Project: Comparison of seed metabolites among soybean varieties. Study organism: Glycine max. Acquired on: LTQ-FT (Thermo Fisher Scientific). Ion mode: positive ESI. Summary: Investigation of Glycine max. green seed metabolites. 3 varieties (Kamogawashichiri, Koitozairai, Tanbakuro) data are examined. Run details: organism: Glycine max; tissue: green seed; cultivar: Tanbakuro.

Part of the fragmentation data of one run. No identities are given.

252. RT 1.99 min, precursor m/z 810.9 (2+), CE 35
mz:308.3 ab:6, mz:439.4 ab:5, mz:666.1 ab:31, mz:667.0 ab:7, mz:680.1 ab:89, mz:680.9 ab:15, mz:722.4 ab:18, mz:723.0 ab:16, mz:727.4 ab:6, mz:736.3 ab:100, mz:737.2 ab:99, mz:788.2 ab:27, mz:789.2 ab:7, mz:793.2 ab:11, mz:994.5 ab:7, mz:1065.5 ab:16, mz:1066.6 ab:6, mz:1164.6 ab:26, mz:1165.6 ab:17, mz:1166.6 ab:6, mz:1221.6 ab:12, mz:1222.7 ab:9

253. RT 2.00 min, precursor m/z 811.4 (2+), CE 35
mz:308.3 ab:3, mz:666.2 ab:17, mz:667.0 ab:4, mz:679.9 ab:36, mz:680.6 ab:33, mz:681.6 ab:4, mz:722.7 ab:16, mz:728.0 ab:8, mz:736.6 ab:100, mz:737.6 ab:22, mz:788.1 ab:21, mz:789.1 ab:5, mz:792.8 ab:7, mz:793.7 ab:9, mz:994.5 ab:5, mz:1065.5 ab:10, mz:1066.6 ab:4, mz:1164.6 ab:21, mz:1165.6 ab:10, mz:1166.5 ab:4, mz:1221.6 ab:9, mz:1222.6 ab:7

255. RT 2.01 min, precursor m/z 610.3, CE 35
mz:174.3 ab:4, mz:192.1 ab:2, mz:195.2 ab:19, mz:224.1 ab:2, mz:236.2 ab:7, mz:365.3 ab:11, mz:366.2 ab:4, mz:368.2 ab:12, mz:381.3 ab:2, mz:395.3 ab:3, mz:397.2 ab:100, mz:398.4 ab:23, mz:399.3 ab:4, mz:436.3 ab:9, mz:437.3 ab:3, mz:448.3 ab:84, mz:449.3 ab:21, mz:450.3 ab:3, mz:577.4 ab:22, mz:578.3 ab:7, mz:591.4 ab:2, mz:592.4 ab:3

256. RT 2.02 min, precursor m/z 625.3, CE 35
mz:195.1 ab:2, mz:322.2 ab:2, mz:381.3 ab:10, mz:395.3 ab:15, mz:396.3 ab:6, mz:411.3 ab:6, mz:413.3 ab:58, mz:414.5 ab:16, mz:448.3 ab:5, mz:449.2 ab:2, mz:450.3 ab:4, mz:592.7 ab:4, mz:593.4 ab:23, mz:594.3 ab:4, mz:607.3 ab:100, mz:608.4 ab:38, mz:609.5 ab:2

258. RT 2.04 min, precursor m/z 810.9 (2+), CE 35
mz:421.3 ab:3, mz:456.2 ab:4, mz:665.9 ab:9, mz:666.7 ab:13, mz:680.1 ab:64, mz:681.2 ab:11, mz:722.7 ab:15, mz:727.8 ab:9, mz:736.6 ab:100, mz:737.5 ab:25, mz:738.5 ab:3, mz:788.1 ab:16, mz:793.2 ab:7, mz:793.9 ab:6, mz:994.5 ab:5, mz:1065.5 ab:9, mz:1066.6 ab:6, mz:1164.6 ab:20, mz:1165.6 ab:12, mz:1166.7 ab:5, mz:1221.6 ab:7, mz:1222.6 ab:6

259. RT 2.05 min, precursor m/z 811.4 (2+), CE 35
mz:666.1 ab:16, mz:667.1 ab:4, mz:671.3 ab:2, mz:680.1 ab:56, mz:681.1 ab:12, mz:722.6 ab:14, mz:723.5 ab:4, mz:728.0 ab:6, mz:736.7 ab:100, mz:737.7 ab:15, mz:788.2 ab:17, mz:789.3 ab:4, mz:793.3 ab:10, mz:794.3 ab:3, mz:994.6 ab:3, mz:1065.5 ab:10, mz:1066.5 ab:4, mz:1164.5 ab:19, mz:1165.5 ab:14, mz:1166.7 ab:4, mz:1221.6 ab:7, mz:1222.6 ab:6

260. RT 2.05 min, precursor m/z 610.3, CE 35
mz:174.2 ab:3, mz:195.1 ab:15, mz:224.3 ab:3, mz:236.1 ab:7, mz:336.3 ab:2, mz:365.3 ab:11, mz:366.3 ab:3, mz:368.2 ab:11, mz:369.4 ab:3, mz:395.4 ab:4, mz:397.3 ab:100, mz:398.3 ab:22, mz:399.4 ab:5, mz:434.3 ab:3, mz:436.2 ab:13, mz:448.3 ab:86, mz:449.3 ab:25, mz:450.4 ab:3, mz:577.2 ab:21, mz:578.4 ab:5, mz:592.3 ab:3, mz:593.4 ab:2

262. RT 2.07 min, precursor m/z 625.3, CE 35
mz:195.3 ab:4, mz:196.1 ab:4, mz:292.7 ab:2, mz:381.4 ab:6, mz:382.3 ab:3, mz:395.3 ab:21, mz:396.3 ab:6, mz:411.4 ab:10, mz:413.2 ab:57, mz:414.4 ab:8, mz:448.4 ab:3, mz:449.2 ab:3, mz:451.3 ab:2, mz:593.3 ab:21, mz:594.4 ab:4, mz:607.3 ab:100, mz:608.4 ab:30, mz:609.4 ab:4

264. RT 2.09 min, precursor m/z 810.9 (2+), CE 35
mz:666.1 ab:19, mz:667.0 ab:5, mz:680.1 ab:55, mz:681.0 ab:13, mz:722.7 ab:18, mz:723.7 ab:3, mz:727.6 ab:5, mz:736.6 ab:100, mz:737.6 ab:17, mz:788.1 ab:16, mz:788.9 ab:4, mz:793.2 ab:6, mz:994.4 ab:3, mz:1065.5 ab:8, mz:1066.6 ab:5, mz:1067.4 ab:3, mz:1164.5 ab:18, mz:1165.6 ab:13, mz:1166.7 ab:5, mz:1221.6 ab:8, mz:1222.6 ab:5, mz:1223.7 ab:3

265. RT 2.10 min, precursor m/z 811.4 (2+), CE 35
mz:666.0 ab:16, mz:671.1 ab:3, mz:680.1 ab:53, mz:681.1 ab:12, mz:722.7 ab:15, mz:727.7 ab:5, mz:728.6 ab:3, mz:736.6 ab:100, mz:737.5 ab:16, mz:738.5 ab:3, mz:787.8 ab:10, mz:788.6 ab:16, mz:792.8 ab:4, mz:793.7 ab:9, mz:994.6 ab:3, mz:1065.5 ab:8, mz:1066.5 ab:6, mz:1164.6 ab:18, mz:1165.7 ab:15, mz:1166.7 ab:4, mz:1221.6 ab:8, mz:1222.6 ab:6

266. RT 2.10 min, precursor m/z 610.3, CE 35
mz:174.2 ab:3, mz:195.1 ab:16, mz:196.3 ab:3, mz:224.3 ab:3, mz:236.2 ab:8, mz:365.3 ab:15, mz:366.4 ab:4, mz:367.7 ab:3, mz:368.3 ab:9, mz:369.4 ab:4, mz:395.3 ab:5, mz:396.6 ab:15, mz:397.3 ab:100, mz:398.3 ab:22, mz:399.3 ab:4, mz:436.2 ab:14, mz:448.3 ab:100, mz:449.3 ab:22, mz:450.3 ab:5, mz:577.3 ab:25, mz:578.4 ab:7, mz:592.3 ab:6

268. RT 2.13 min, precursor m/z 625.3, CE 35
mz:195.2 ab:5, mz:292.2 ab:3, mz:381.3 ab:8, mz:395.3 ab:22, mz:396.2 ab:4, mz:411.3 ab:7, mz:413.3 ab:53, mz:414.3 ab:10, mz:448.3 ab:3, mz:593.3 ab:13, mz:594.4 ab:6, mz:607.3 ab:100, mz:608.4 ab:33, mz:609.5 ab:2

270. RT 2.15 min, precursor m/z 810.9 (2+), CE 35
mz:666.1 ab:34, mz:667.0 ab:10, mz:671.6 ab:5, mz:680.1 ab:99, mz:681.1 ab:15, mz:722.6 ab:28, mz:727.7 ab:10, mz:736.4 ab:100, mz:737.1 ab:92, mz:738.0 ab:10, mz:788.0 ab:35, mz:788.9 ab:8, mz:793.2 ab:8, mz:793.9 ab:8, mz:994.5 ab:11, mz:1065.5 ab:13, mz:1066.5 ab:8, mz:1164.6 ab:30, mz:1165.6 ab:19, mz:1166.7 ab:6, mz:1221.7 ab:15, mz:1222.6 ab:9

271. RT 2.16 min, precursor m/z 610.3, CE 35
mz:174.1 ab:3, mz:192.2 ab:2, mz:195.1 ab:17, mz:236.3 ab:5, mz:237.3 ab:3, mz:365.3 ab:12, mz:366.2 ab:3, mz:368.2 ab:11, mz:369.4 ab:2, mz:380.3 ab:3, mz:395.5 ab:3, mz:397.2 ab:100, mz:398.3 ab:23, mz:434.1 ab:3, mz:436.3 ab:13, mz:437.4 ab:3, mz:448.3 ab:80, mz:449.3 ab:19, mz:450.3 ab:6, mz:577.4 ab:22, mz:578.3 ab:7, mz:591.5 ab:4

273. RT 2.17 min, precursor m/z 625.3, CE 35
mz:354.4 ab:2, mz:363.3 ab:2, mz:381.3 ab:8, mz:382.4 ab:2, mz:395.4 ab:14, mz:396.3 ab:4, mz:411.3 ab:8, mz:413.3 ab:45, mz:414.4 ab:9, mz:450.2 ab:3, mz:591.1 ab:2, mz:593.4 ab:13, mz:594.3 ab:6, mz:595.2 ab:2, mz:607.3 ab:100, mz:608.3 ab:32

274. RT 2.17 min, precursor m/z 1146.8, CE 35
mz:665.2 ab:6, mz:834.2 ab:4, mz:892.2 ab:3, mz:1043.6 ab:8, mz:1070.4 ab:3, mz:1083.6 ab:3, mz:1086.7 ab:3, mz:1101.5 ab:100, mz:1102.5 ab:8

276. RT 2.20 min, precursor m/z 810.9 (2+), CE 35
mz:308.2 ab:6, mz:665.9 ab:17, mz:666.6 ab:13, mz:679.8 ab:58, mz:680.7 ab:60, mz:722.7 ab:29, mz:727.7 ab:10, mz:736.4 ab:98, mz:737.1 ab:100, mz:738.0 ab:9, mz:788.2 ab:32, mz:789.1 ab:6, mz:793.3 ab:10, mz:794.1 ab:7, mz:994.5 ab:7, mz:1065.6 ab:16, mz:1066.6 ab:8, mz:1164.5 ab:29, mz:1165.6 ab:15, mz:1166.6 ab:9, mz:1221.6 ab:19, mz:1222.7 ab:10

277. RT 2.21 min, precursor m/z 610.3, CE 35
mz:174.1 ab:2, mz:195.1 ab:16, mz:236.3 ab:8, mz:348.3 ab:2, mz:365.4 ab:12, mz:366.2 ab:4, mz:368.2 ab:12, mz:381.2 ab:3, mz:395.3 ab:5, mz:397.3 ab:100, mz:398.3 ab:27, mz:399.4 ab:4, mz:434.2 ab:3, mz:436.2 ab:12, mz:437.3 ab:3, mz:448.3 ab:93, mz:449.3 ab:21, mz:450.3 ab:3, mz:577.3 ab:22, mz:578.3 ab:7, mz:591.4 ab:3, mz:592.3 ab:3

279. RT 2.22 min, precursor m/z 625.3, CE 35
mz:195.1 ab:6, mz:196.1 ab:2, mz:322.0 ab:2, mz:349.4 ab:3, mz:354.2 ab:3, mz:363.3 ab:3, mz:381.3 ab:11, mz:395.4 ab:19, mz:396.4 ab:4, mz:411.4 ab:5, mz:412.3 ab:3, mz:413.3 ab:51, mz:414.3 ab:11, mz:448.4 ab:3, mz:450.3 ab:3, mz:591.3 ab:3, mz:593.4 ab:12, mz:594.4 ab:3, mz:607.3 ab:100, mz:608.3 ab:33, mz:609.3 ab:2

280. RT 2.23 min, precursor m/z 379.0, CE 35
mz:310.0 ab:100, mz:311.1 ab:15, mz:312.0 ab:22

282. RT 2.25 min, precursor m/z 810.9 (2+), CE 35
mz:666.1 ab:15, mz:680.1 ab:71, mz:681.1 ab:12, mz:722.4 ab:8, mz:723.1 ab:15, mz:727.7 ab:5, mz:728.7 ab:4, mz:736.7 ab:100, mz:737.5 ab:14, mz:738.1 ab:5, mz:787.9 ab:8, mz:788.6 ab:10, mz:793.1 ab:8, mz:793.9 ab:4, mz:994.5 ab:5, mz:1065.6 ab:9, mz:1066.6 ab:6, mz:1164.6 ab:21, mz:1165.6 ab:13, mz:1166.6 ab:6, mz:1221.6 ab:9, mz:1222.6 ab:4

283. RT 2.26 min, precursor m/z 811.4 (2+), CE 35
mz:308.3 ab:4, mz:538.3 ab:4, mz:666.1 ab:18, mz:667.0 ab:6, mz:671.4 ab:3, mz:680.1 ab:55, mz:681.1 ab:9, mz:722.6 ab:18, mz:727.5 ab:3, mz:728.4 ab:8, mz:736.6 ab:100, mz:737.7 ab:19, mz:788.2 ab:17, mz:789.3 ab:6, mz:793.7 ab:11, mz:1065.6 ab:12, mz:1066.6 ab:7, mz:1164.5 ab:23, mz:1165.5 ab:12, mz:1166.5 ab:5, mz:1221.6 ab:10, mz:1222.7 ab:4

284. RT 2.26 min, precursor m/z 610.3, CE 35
mz:195.1 ab:17, mz:224.2 ab:4, mz:236.2 ab:9, mz:336.1 ab:3, mz:365.2 ab:17, mz:366.3 ab:5, mz:368.3 ab:12, mz:369.3 ab:4, mz:395.4 ab:4, mz:396.6 ab:10, mz:397.3 ab:100, mz:398.3 ab:30, mz:399.3 ab:3, mz:434.1 ab:5, mz:436.2 ab:14, mz:437.3 ab:3, mz:448.2 ab:100, mz:449.3 ab:24, mz:450.3 ab:4, mz:577.3 ab:27, mz:578.3 ab:10, mz:591.2 ab:3

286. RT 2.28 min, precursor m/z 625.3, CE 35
mz:195.2 ab:5, mz:353.4 ab:3, mz:364.4 ab:3, mz:381.2 ab:9, mz:395.3 ab:18, mz:396.3 ab:3, mz:411.3 ab:8, mz:412.4 ab:4, mz:413.2 ab:47, mz:414.3 ab:13, mz:450.3 ab:2, mz:593.4 ab:18, mz:594.4 ab:7, mz:607.4 ab:100, mz:608.4 ab:30, mz:609.4 ab:5

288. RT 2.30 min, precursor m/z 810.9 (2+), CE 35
mz:666.1 ab:27, mz:671.5 ab:5, mz:680.0 ab:80, mz:680.9 ab:25, mz:722.7 ab:22, mz:723.6 ab:5, mz:727.7 ab:12, mz:736.4 ab:79, mz:737.1 ab:100, mz:738.0 ab:9, mz:788.2 ab:28, mz:789.0 ab:7, mz:793.4 ab:14, mz:794.3 ab:5, mz:994.5 ab:7, mz:1065.5 ab:12, mz:1066.5 ab:7, mz:1164.6 ab:30, mz:1165.6 ab:19, mz:1166.7 ab:6, mz:1221.6 ab:13, mz:1222.7 ab:10

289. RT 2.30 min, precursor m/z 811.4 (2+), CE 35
mz:308.3 ab:5, mz:666.1 ab:24, mz:667.0 ab:7, mz:671.2 ab:5, mz:680.1 ab:93, mz:681.0 ab:26, mz:722.7 ab:20, mz:727.8 ab:11, mz:736.4 ab:87, mz:737.1 ab:100, mz:738.0 ab:9, mz:788.2 ab:22, mz:789.1 ab:7, mz:793.2 ab:11, mz:794.0 ab:5, mz:1065.5 ab:12, mz:1066.6 ab:8, mz:1164.7 ab:26, mz:1165.6 ab:16, mz:1166.5 ab:6, mz:1221.6 ab:13, mz:1222.6 ab:10

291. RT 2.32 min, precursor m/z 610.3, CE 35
mz:174.2 ab:2, mz:195.1 ab:15, mz:236.1 ab:9, mz:336.3 ab:3, mz:365.2 ab:15, mz:366.3 ab:4, mz:368.2 ab:12, mz:369.3 ab:3, mz:395.2 ab:5, mz:396.4 ab:10, mz:397.3 ab:100, mz:398.3 ab:24, mz:399.3 ab:4, mz:434.2 ab:3, mz:436.2 ab:13, mz:437.2 ab:3, mz:448.2 ab:96, mz:449.3 ab:21, mz:450.4 ab:3, mz:577.3 ab:28, mz:578.3 ab:8, mz:592.5 ab:4

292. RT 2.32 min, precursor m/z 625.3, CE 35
mz:195.2 ab:6, mz:325.4 ab:2, mz:354.3 ab:3, mz:363.4 ab:3, mz:381.1 ab:6, mz:382.2 ab:4, mz:395.3 ab:15, mz:396.3 ab:6, mz:411.3 ab:6, mz:413.2 ab:59, mz:414.4 ab:14, mz:448.2 ab:2, mz:450.2 ab:2, mz:572.5 ab:2, mz:593.4 ab:10, mz:594.4 ab:5, mz:607.4 ab:100, mz:608.4 ab:27, mz:609.3 ab:3

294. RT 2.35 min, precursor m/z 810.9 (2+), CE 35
mz:666.1 ab:17, mz:667.0 ab:7, mz:680.1 ab:63, mz:681.1 ab:10, mz:722.6 ab:14, mz:723.6 ab:3, mz:727.8 ab:6, mz:736.7 ab:100, mz:737.6 ab:21, mz:788.1 ab:16, mz:789.0 ab:6, mz:793.2 ab:8, mz:794.1 ab:5, mz:994.4 ab:5, mz:995.6 ab:3, mz:1065.5 ab:11, mz:1066.5 ab:5, mz:1164.6 ab:17, mz:1165.6 ab:11, mz:1166.6 ab:4, mz:1221.5 ab:10, mz:1222.6 ab:7

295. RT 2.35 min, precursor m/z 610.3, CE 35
mz:174.2 ab:4, mz:195.2 ab:14, mz:224.1 ab:3, mz:236.3 ab:5, mz:348.3 ab:4, mz:365.3 ab:11, mz:366.4 ab:5, mz:368.2 ab:15, mz:369.3 ab:3, mz:395.2 ab:4, mz:396.3 ab:7, mz:397.3 ab:89, mz:398.3 ab:27, mz:399.4 ab:4, mz:413.4 ab:3, mz:436.3 ab:16, mz:448.3 ab:100, mz:449.2 ab:20, mz:450.3 ab:3, mz:577.3 ab:23, mz:578.3 ab:7, mz:592.4 ab:4

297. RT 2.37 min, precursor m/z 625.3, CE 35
mz:195.1 ab:3, mz:262.5 ab:2, mz:292.3 ab:2, mz:322.2 ab:2, mz:353.3 ab:3, mz:354.2 ab:3, mz:364.1 ab:3, mz:381.3 ab:10, mz:382.3 ab:2, mz:395.3 ab:14, mz:396.4 ab:5, mz:411.4 ab:8, mz:413.3 ab:62, mz:414.3 ab:15, mz:448.4 ab:2, mz:593.3 ab:15, mz:594.4 ab:4, mz:607.3 ab:100, mz:608.4 ab:26, mz:609.3 ab:3

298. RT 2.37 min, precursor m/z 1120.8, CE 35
mz:339.4 ab:2, mz:486.6 ab:5, mz:504.2 ab:5, mz:570.6 ab:9, mz:617.7 ab:4, mz:647.4 ab:5, mz:648.6 ab:10, mz:665.3 ab:28, mz:666.4 ab:77, mz:667.1 ab:13, mz:861.3 ab:2, mz:892.0 ab:4, mz:893.2 ab:17, mz:989.6 ab:9, mz:1044.2 ab:42, mz:1044.8 ab:10, mz:1084.7 ab:15, mz:1085.6 ab:7, mz:1100.7 ab:8, mz:1101.7 ab:31, mz:1102.6 ab:100, mz:1103.5 ab:17

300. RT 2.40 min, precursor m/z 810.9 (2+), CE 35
mz:308.2 ab:4, mz:666.1 ab:19, mz:667.1 ab:2, mz:671.7 ab:3, mz:680.1 ab:63, mz:681.1 ab:18, mz:722.7 ab:17, mz:723.5 ab:4, mz:727.7 ab:7, mz:736.6 ab:100, mz:737.6 ab:17, mz:787.8 ab:8, mz:788.7 ab:11, mz:793.3 ab:6, mz:994.5 ab:5, mz:1065.5 ab:8, mz:1066.6 ab:4, mz:1164.6 ab:19, mz:1165.6 ab:10, mz:1166.8 ab:4, mz:1221.6 ab:10, mz:1222.7 ab:5

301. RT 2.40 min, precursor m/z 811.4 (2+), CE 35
mz:665.8 ab:4, mz:666.5 ab:6, mz:680.1 ab:56, mz:681.1 ab:12, mz:722.7 ab:11, mz:723.7 ab:4, mz:727.7 ab:7, mz:735.8 ab:3, mz:736.7 ab:100, mz:737.6 ab:23, mz:788.2 ab:17, mz:789.4 ab:4, mz:793.2 ab:9, mz:794.0 ab:3, mz:994.5 ab:6, mz:1065.6 ab:8, mz:1066.5 ab:3, mz:1164.6 ab:21, mz:1165.6 ab:11, mz:1166.6 ab:4, mz:1221.6 ab:8, mz:1222.5 ab:5

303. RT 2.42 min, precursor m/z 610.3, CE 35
mz:174.0 ab:2, mz:195.1 ab:19, mz:224.3 ab:3, mz:236.3 ab:6, mz:365.3 ab:10, mz:366.3 ab:5, mz:368.3 ab:9, mz:369.4 ab:3, mz:395.2 ab:3, mz:397.2 ab:100, mz:398.3 ab:23, mz:399.4 ab:5, mz:434.3 ab:3, mz:436.1 ab:14, mz:437.3 ab:2, mz:448.2 ab:89, mz:449.3 ab:22, mz:450.3 ab:4, mz:577.4 ab:20, mz:578.4 ab:8, mz:591.4 ab:3, mz:593.4 ab:3

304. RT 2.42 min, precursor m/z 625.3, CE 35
mz:195.2 ab:2, mz:336.3 ab:3, mz:363.3 ab:3, mz:379.3 ab:4, mz:381.3 ab:8, mz:395.4 ab:14, mz:396.3 ab:3, mz:411.2 ab:7, mz:412.3 ab:2, mz:413.3 ab:50, mz:414.3 ab:14, mz:448.5 ab:3, mz:593.4 ab:15, mz:594.4 ab:7, mz:607.3 ab:100, mz:608.3 ab:36, mz:609.4 ab:4

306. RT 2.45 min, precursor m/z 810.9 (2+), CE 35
mz:308.2 ab:3, mz:665.9 ab:9, mz:666.5 ab:6, mz:679.8 ab:34, mz:680.5 ab:26, mz:681.5 ab:4, mz:722.7 ab:16, mz:727.7 ab:3, mz:736.6 ab:100, mz:737.6 ab:17, mz:788.2 ab:16, mz:789.0 ab:4, mz:793.0 ab:6, mz:793.9 ab:6, mz:994.6 ab:4, mz:1065.6 ab:7, mz:1066.4 ab:4, mz:1164.5 ab:17, mz:1165.6 ab:10, mz:1166.7 ab:4, mz:1221.6 ab:8, mz:1222.7 ab:5

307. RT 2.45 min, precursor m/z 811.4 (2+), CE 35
mz:666.2 ab:24, mz:667.1 ab:6, mz:680.1 ab:86, mz:681.1 ab:19, mz:722.7 ab:24, mz:723.8 ab:7, mz:727.6 ab:5, mz:728.5 ab:5, mz:736.4 ab:95, mz:737.1 ab:100, mz:738.0 ab:9, mz:788.2 ab:27, mz:789.2 ab:9, mz:792.9 ab:6, mz:793.5 ab:8, mz:1065.5 ab:10, mz:1066.6 ab:10, mz:1164.6 ab:26, mz:1165.6 ab:17, mz:1166.6 ab:9, mz:1221.6 ab:12, mz:1222.7 ab:7

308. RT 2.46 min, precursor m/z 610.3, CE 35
mz:174.2 ab:3, mz:195.1 ab:15, mz:236.2 ab:9, mz:365.2 ab:12, mz:366.3 ab:4, mz:368.2 ab:12, mz:395.3 ab:5, mz:396.5 ab:12, mz:397.3 ab:100, mz:398.3 ab:28, mz:399.4 ab:4, mz:434.3 ab:2, mz:436.1 ab:12, mz:437.2 ab:3, mz:448.2 ab:99, mz:449.2 ab:22, mz:450.2 ab:4, mz:577.3 ab:20, mz:578.3 ab:10, mz:591.4 ab:3, mz:592.3 ab:4, mz:593.4 ab:4

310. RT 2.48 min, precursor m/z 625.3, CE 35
mz:195.1 ab:4, mz:322.3 ab:2, mz:363.2 ab:3, mz:381.4 ab:5, mz:384.4 ab:3, mz:395.4 ab:25, mz:396.3 ab:3, mz:411.4 ab:7, mz:413.2 ab:54, mz:414.2 ab:15, mz:415.2 ab:2, mz:448.3 ab:2, mz:593.3 ab:13, mz:594.2 ab:3, mz:607.3 ab:100, mz:608.4 ab:29

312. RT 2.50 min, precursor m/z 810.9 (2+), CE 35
mz:666.1 ab:33, mz:667.0 ab:7, mz:680.1 ab:100, mz:681.0 ab:13, mz:722.4 ab:14, mz:723.0 ab:16, mz:727.6 ab:10, mz:728.4 ab:7, mz:736.4 ab:97, mz:737.0 ab:59, mz:737.7 ab:23, mz:788.1 ab:22, mz:789.1 ab:7, mz:793.4 ab:12, mz:994.5 ab:8, mz:1065.5 ab:12, mz:1066.5 ab:14, mz:1164.6 ab:34, mz:1165.6 ab:21, mz:1166.6 ab:8, mz:1221.7 ab:14, mz:1222.6 ab:13

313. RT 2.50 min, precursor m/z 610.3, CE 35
mz:195.1 ab:17, mz:224.3 ab:4, mz:236.1 ab:10, mz:348.4 ab:3, mz:365.3 ab:13, mz:366.3 ab:4, mz:368.1 ab:11, mz:380.1 ab:3, mz:395.3 ab:4, mz:396.5 ab:10, mz:397.3 ab:91, mz:398.3 ab:26, mz:399.3 ab:4, mz:434.3 ab:4, mz:436.2 ab:11, mz:437.2 ab:3, mz:448.3 ab:100, mz:449.3 ab:25, mz:450.3 ab:5, mz:577.4 ab:23, mz:578.4 ab:8, mz:592.3 ab:3

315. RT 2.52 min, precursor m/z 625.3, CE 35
mz:195.1 ab:4, mz:322.4 ab:3, mz:324.4 ab:2, mz:353.4 ab:3, mz:361.3 ab:3, mz:363.2 ab:5, mz:381.2 ab:12, mz:395.3 ab:22, mz:396.4 ab:3, mz:411.3 ab:7, mz:412.3 ab:6, mz:413.3 ab:58, mz:414.4 ab:11, mz:415.4 ab:3, mz:448.3 ab:4, mz:450.2 ab:2, mz:593.4 ab:13, mz:594.3 ab:3, mz:607.3 ab:100, mz:608.4 ab:37, mz:609.3 ab:2

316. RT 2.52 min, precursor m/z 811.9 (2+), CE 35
mz:308.3 ab:5, mz:538.4 ab:3, mz:665.9 ab:7, mz:666.5 ab:7, mz:680.1 ab:56, mz:681.1 ab:10, mz:722.7 ab:12, mz:723.5 ab:4, mz:728.1 ab:6, mz:736.7 ab:100, mz:737.6 ab:25, mz:788.2 ab:17, mz:793.2 ab:5, mz:794.0 ab:3, mz:994.4 ab:5, mz:1065.5 ab:8, mz:1066.5 ab:4, mz:1164.6 ab:17, mz:1165.6 ab:10, mz:1166.5 ab:4, mz:1221.6 ab:8, mz:1222.7 ab:4

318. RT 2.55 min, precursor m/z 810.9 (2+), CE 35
mz:308.3 ab:3, mz:666.0 ab:17, mz:667.0 ab:4, mz:680.1 ab:56, mz:681.1 ab:10, mz:722.5 ab:14, mz:727.7 ab:7, mz:735.8 ab:3, mz:736.6 ab:100, mz:737.5 ab:21, mz:788.0 ab:12, mz:788.8 ab:8, mz:792.9 ab:4, mz:793.7 ab:8, mz:994.5 ab:4, mz:1065.5 ab:9, mz:1066.6 ab:4, mz:1164.6 ab:17, mz:1165.6 ab:11, mz:1166.8 ab:3, mz:1221.7 ab:9, mz:1222.7 ab:5

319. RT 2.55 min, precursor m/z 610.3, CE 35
mz:174.2 ab:4, mz:192.1 ab:3, mz:195.2 ab:18, mz:224.1 ab:4, mz:236.3 ab:9, mz:365.2 ab:13, mz:366.3 ab:5, mz:368.3 ab:10, mz:380.4 ab:3, mz:395.2 ab:3, mz:396.6 ab:16, mz:397.3 ab:100, mz:398.3 ab:23, mz:399.4 ab:3, mz:436.2 ab:13, mz:448.2 ab:98, mz:449.2 ab:28, mz:450.4 ab:5, mz:577.3 ab:24, mz:578.3 ab:7, mz:591.4 ab:4, mz:592.3 ab:4

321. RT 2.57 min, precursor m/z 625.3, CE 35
mz:195.1 ab:5, mz:363.2 ab:4, mz:379.4 ab:2, mz:380.5 ab:2, mz:381.3 ab:11, mz:395.3 ab:17, mz:396.4 ab:4, mz:411.4 ab:6, mz:413.3 ab:53, mz:414.4 ab:11, mz:448.2 ab:3, mz:450.5 ab:3, mz:591.4 ab:4, mz:593.3 ab:15, mz:594.4 ab:2, mz:597.3 ab:2, mz:607.3 ab:100, mz:608.4 ab:35, mz:609.2 ab:3

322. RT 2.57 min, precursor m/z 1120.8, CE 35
mz:487.0 ab:4, mz:605.4 ab:6, mz:651.5 ab:7, mz:665.4 ab:64, mz:666.4 ab:58, mz:667.6 ab:7, mz:746.4 ab:12, mz:859.5 ab:8, mz:860.6 ab:6, mz:893.0 ab:15, mz:922.7 ab:6, mz:964.7 ab:6, mz:971.7 ab:7, mz:1015.6 ab:10, mz:1044.4 ab:52, mz:1058.6 ab:7, mz:1084.6 ab:37, mz:1085.8 ab:5, mz:1093.3 ab:10, mz:1102.0 ab:90, mz:1102.7 ab:100, mz:1103.7 ab:44

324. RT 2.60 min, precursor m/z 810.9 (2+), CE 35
mz:666.0 ab:17, mz:667.0 ab:4, mz:671.8 ab:3, mz:680.1 ab:54, mz:681.1 ab:12, mz:722.6 ab:14, mz:723.5 ab:4, mz:727.7 ab:6, mz:728.7 ab:4, mz:736.6 ab:100, mz:737.6 ab:18, mz:788.2 ab:14, mz:793.3 ab:6, mz:794.2 ab:3, mz:994.5 ab:5, mz:1065.5 ab:10, mz:1066.5 ab:4, mz:1164.5 ab:17, mz:1165.5 ab:9, mz:1166.6 ab:4, mz:1221.6 ab:7, mz:1222.5 ab:5

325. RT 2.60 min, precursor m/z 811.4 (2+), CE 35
mz:308.1 ab:4, mz:665.8 ab:8, mz:666.5 ab:10, mz:671.4 ab:3, mz:680.0 ab:55, mz:681.1 ab:16, mz:722.6 ab:14, mz:727.8 ab:5, mz:736.6 ab:100, mz:737.6 ab:24, mz:738.5 ab:4, mz:787.9 ab:9, mz:788.7 ab:12, mz:793.2 ab:8, mz:995.5 ab:3, mz:1065.6 ab:10, mz:1066.5 ab:5, mz:1164.5 ab:18, mz:1165.6 ab:13, mz:1166.6 ab:4, mz:1221.6 ab:9, mz:1222.8 ab:6

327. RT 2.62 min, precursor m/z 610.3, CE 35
mz:174.2 ab:3, mz:195.2 ab:14, mz:224.1 ab:3, mz:236.2 ab:8, mz:365.3 ab:11, mz:366.3 ab:3, mz:368.2 ab:10, mz:369.2 ab:3, mz:395.3 ab:2, mz:397.2 ab:100, mz:398.4 ab:26, mz:399.4 ab:4, mz:413.3 ab:3, mz:434.3 ab:3, mz:436.2 ab:12, mz:437.3 ab:3, mz:448.3 ab:85, mz:449.2 ab:20, mz:450.4 ab:4, mz:577.3 ab:21, mz:578.3 ab:8, mz:592.3 ab:5

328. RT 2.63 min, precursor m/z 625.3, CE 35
mz:195.2 ab:7, mz:363.3 ab:2, mz:381.3 ab:6, mz:394.7 ab:3, mz:395.4 ab:16, mz:396.3 ab:2, mz:411.3 ab:7, mz:413.2 ab:57, mz:414.4 ab:14, mz:450.2 ab:2, mz:593.2 ab:12, mz:594.5 ab:6, mz:607.3 ab:100, mz:608.5 ab:34

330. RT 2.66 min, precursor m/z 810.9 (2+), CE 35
mz:308.3 ab:3, mz:666.0 ab:18, mz:667.1 ab:3, mz:680.2 ab:61, mz:681.2 ab:12, mz:722.6 ab:15, mz:723.6 ab:3, mz:727.7 ab:5, mz:736.6 ab:100, mz:737.5 ab:16, mz:738.1 ab:6, mz:788.2 ab:16, mz:793.2 ab:6, mz:794.0 ab:3, mz:994.6 ab:5, mz:1065.5 ab:9, mz:1066.5 ab:4, mz:1164.6 ab:19, mz:1165.6 ab:11, mz:1166.7 ab:3, mz:1221.6 ab:7, mz:1222.7 ab:5

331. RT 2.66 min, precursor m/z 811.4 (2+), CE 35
mz:666.1 ab:12, mz:666.9 ab:3, mz:680.1 ab:55, mz:681.1 ab:15, mz:722.7 ab:14, mz:723.5 ab:4, mz:727.7 ab:4, mz:736.6 ab:100, mz:737.4 ab:16, mz:738.0 ab:5, mz:788.1 ab:19, mz:789.1 ab:7, mz:793.2 ab:6, mz:794.0 ab:4, mz:994.6 ab:3, mz:1065.6 ab:9, mz:1066.7 ab:5, mz:1164.6 ab:19, mz:1165.6 ab:11, mz:1166.5 ab:3, mz:1221.6 ab:6, mz:1222.6 ab:6

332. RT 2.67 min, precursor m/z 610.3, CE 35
mz:195.2 ab:19, mz:224.3 ab:3, mz:236.3 ab:11, mz:365.1 ab:14, mz:366.2 ab:7, mz:368.4 ab:11, mz:369.4 ab:2, mz:395.4 ab:4, mz:396.6 ab:12, mz:397.3 ab:99, mz:398.3 ab:28, mz:399.3 ab:3, mz:434.3 ab:4, mz:436.2 ab:14, mz:437.2 ab:3, mz:448.3 ab:100, mz:449.3 ab:32, mz:450.4 ab:4, mz:577.3 ab:23, mz:578.3 ab:8, mz:592.5 ab:4, mz:593.5 ab:3

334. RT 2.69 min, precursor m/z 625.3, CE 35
mz:195.2 ab:4, mz:336.1 ab:4, mz:354.2 ab:2, mz:363.5 ab:3, mz:381.3 ab:10, mz:382.2 ab:3, mz:395.3 ab:20, mz:396.3 ab:4, mz:411.4 ab:8, mz:412.6 ab:5, mz:413.3 ab:58, mz:414.3 ab:16, mz:450.3 ab:3, mz:593.4 ab:21, mz:594.4 ab:3, mz:607.4 ab:100, mz:608.5 ab:39

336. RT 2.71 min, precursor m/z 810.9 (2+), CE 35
mz:665.9 ab:19, mz:666.7 ab:16, mz:679.8 ab:61, mz:680.5 ab:58, mz:681.6 ab:8, mz:722.4 ab:16, mz:723.2 ab:16, mz:727.7 ab:11, mz:736.4 ab:100, mz:737.1 ab:93, mz:738.1 ab:8, mz:788.2 ab:26, mz:789.0 ab:8, mz:793.2 ab:9, mz:794.1 ab:7, mz:994.4 ab:11, mz:1065.5 ab:15, mz:1066.6 ab:9, mz:1164.6 ab:37, mz:1165.6 ab:22, mz:1221.6 ab:17, mz:1222.6 ab:9

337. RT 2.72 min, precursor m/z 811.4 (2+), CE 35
mz:308.3 ab:4, mz:666.0 ab:17, mz:679.8 ab:34, mz:680.5 ab:36, mz:722.4 ab:8, mz:723.1 ab:12, mz:727.9 ab:3, mz:728.6 ab:3, mz:736.6 ab:100, mz:737.6 ab:17, mz:788.2 ab:15, mz:789.1 ab:4, mz:793.3 ab:7, mz:794.1 ab:6, mz:994.6 ab:5, mz:1065.5 ab:7, mz:1066.5 ab:6, mz:1164.6 ab:19, mz:1165.6 ab:11, mz:1166.6 ab:4, mz:1221.7 ab:7, mz:1222.6 ab:7

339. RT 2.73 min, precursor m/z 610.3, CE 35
mz:174.1 ab:4, mz:195.2 ab:17, mz:236.2 ab:10, mz:336.2 ab:3, mz:365.2 ab:14, mz:366.3 ab:4, mz:368.3 ab:12, mz:395.1 ab:4, mz:396.3 ab:6, mz:397.3 ab:96, mz:398.3 ab:25, mz:399.3 ab:5, mz:434.4 ab:3, mz:436.1 ab:12, mz:437.3 ab:3, mz:448.3 ab:100, mz:449.2 ab:26, mz:450.2 ab:5, mz:577.4 ab:25, mz:578.3 ab:7, mz:591.4 ab:3, mz:592.4 ab:4

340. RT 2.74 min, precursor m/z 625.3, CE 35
mz:195.2 ab:10, mz:294.3 ab:3, mz:354.2 ab:2, mz:363.5 ab:2, mz:381.3 ab:6, mz:382.2 ab:4, mz:395.3 ab:12, mz:396.4 ab:3, mz:411.2 ab:5, mz:413.2 ab:57, mz:414.3 ab:14, mz:448.4 ab:3, mz:450.3 ab:2, mz:593.4 ab:15, mz:594.5 ab:3, mz:607.3 ab:100, mz:608.4 ab:25, mz:609.5 ab:4

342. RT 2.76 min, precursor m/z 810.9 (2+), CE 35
mz:308.3 ab:4, mz:666.2 ab:18, mz:680.1 ab:62, mz:681.1 ab:10, mz:722.7 ab:17, mz:723.6 ab:4, mz:727.7 ab:5, mz:728.5 ab:3, mz:736.6 ab:100, mz:737.6 ab:19, mz:788.2 ab:18, mz:789.1 ab:6, mz:793.3 ab:8, mz:793.9 ab:4, mz:994.4 ab:4, mz:1065.6 ab:7, mz:1066.5 ab:4, mz:1164.6 ab:23, mz:1165.5 ab:14, mz:1166.7 ab:5, mz:1221.7 ab:10, mz:1222.7 ab:4

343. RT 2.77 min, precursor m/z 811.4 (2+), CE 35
mz:665.8 ab:8, mz:666.7 ab:9, mz:680.1 ab:64, mz:681.2 ab:10, mz:722.7 ab:15, mz:723.7 ab:3, mz:727.9 ab:8, mz:736.6 ab:100, mz:737.6 ab:26, mz:788.0 ab:10, mz:788.7 ab:11, mz:793.2 ab:5, mz:794.1 ab:5, mz:994.4 ab:4, mz:995.5 ab:3, mz:1065.6 ab:9, mz:1066.5 ab:5, mz:1164.6 ab:19, mz:1165.6 ab:13, mz:1166.6 ab:4, mz:1221.6 ab:8, mz:1222.6 ab:5

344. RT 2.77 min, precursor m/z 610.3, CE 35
mz:174.3 ab:3, mz:195.2 ab:17, mz:224.3 ab:3, mz:236.2 ab:10, mz:365.3 ab:13, mz:366.3 ab:5, mz:368.2 ab:14, mz:395.3 ab:3, mz:396.5 ab:9, mz:397.4 ab:100, mz:398.3 ab:23, mz:399.3 ab:3, mz:434.2 ab:3, mz:436.2 ab:16, mz:437.3 ab:3, mz:448.3 ab:98, mz:449.3 ab:28, mz:450.3 ab:4, mz:577.3 ab:21, mz:578.4 ab:8, mz:579.3 ab:3, mz:592.3 ab:3
